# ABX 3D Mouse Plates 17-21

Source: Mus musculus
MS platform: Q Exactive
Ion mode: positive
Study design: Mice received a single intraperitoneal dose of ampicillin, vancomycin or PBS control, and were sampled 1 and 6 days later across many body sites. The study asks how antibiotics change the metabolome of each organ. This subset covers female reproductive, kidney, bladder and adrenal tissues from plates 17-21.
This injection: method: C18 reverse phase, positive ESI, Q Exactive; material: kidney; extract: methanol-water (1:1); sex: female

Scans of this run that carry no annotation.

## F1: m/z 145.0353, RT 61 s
strong (>30%): 122.019
medium (5-30%): 126.955 118.065 97.007 84.960
weak (<5%): 121.966

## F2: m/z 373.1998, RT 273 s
strong (>30%): 373.199
medium (5-30%): 315.242 159.081 131.050 129.070 127.149 119.085 107.050 105.070 91.055 90.004 67.055 54.944

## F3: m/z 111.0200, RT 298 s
strong (>30%): 97.010 88.004 87.004 70.958 70.942
medium (5-30%): 98.007 96.009 89.002 88.969 88.952 77.999 69.934 55.935 55.055

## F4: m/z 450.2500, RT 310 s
strong (>30%): 450.252
medium (5-30%): 256.548 179.579 164.937 128.400 98.517 98.275 92.592 63.634 59.694 58.553 54.231

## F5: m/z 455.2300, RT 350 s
strong (>30%): 335.188 317.179 104.107
medium (5-30%): 353.203 336.193 184.074
weak (<5%): 173.922 83.055 73.987 55.033 53.994 51.032

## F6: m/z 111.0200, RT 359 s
strong (>30%): 97.010 88.004 87.004
medium (5-30%): 98.007 96.009 89.002 88.952 77.999 70.958 70.942 69.934 55.055
weak (<5%): 88.968 67.055

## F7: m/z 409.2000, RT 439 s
strong (>30%): 335.167
medium (5-30%): 336.170 333.151 331.135
weak (<5%): 409.205 351.164 334.172 283.116 72.938

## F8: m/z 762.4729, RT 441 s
strong (>30%): 184.073
medium (5-30%): 335.166 185.077 86.096
weak (<5%): 713.678 400.145 334.158 151.111

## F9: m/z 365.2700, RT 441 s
strong (>30%): 365.266
medium (5-30%): 343.240 324.254 95.086
weak (<5%): 175.096 105.070 77.915 67.055

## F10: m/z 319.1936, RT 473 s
strong (>30%): 319.194
medium (5-30%): 95.085

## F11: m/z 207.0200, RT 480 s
strong (>30%): 115.964
medium (5-30%): 184.002 165.991 133.975
weak (<5%): 116.973

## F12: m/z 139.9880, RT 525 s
strong (>30%): 116.972
medium (5-30%): 98.961 57.935
weak (<5%): 139.988 74.097

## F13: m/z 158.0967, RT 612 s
strong (>30%): 158.097 90.977
medium (5-30%): 117.960
weak (<5%): 51.935

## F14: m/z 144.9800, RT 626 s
strong (>30%): 121.966
medium (5-30%): 103.956 62.929
weak (<5%): 144.982

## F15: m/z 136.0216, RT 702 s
strong (>30%): 136.022
weak (<5%): 107.086
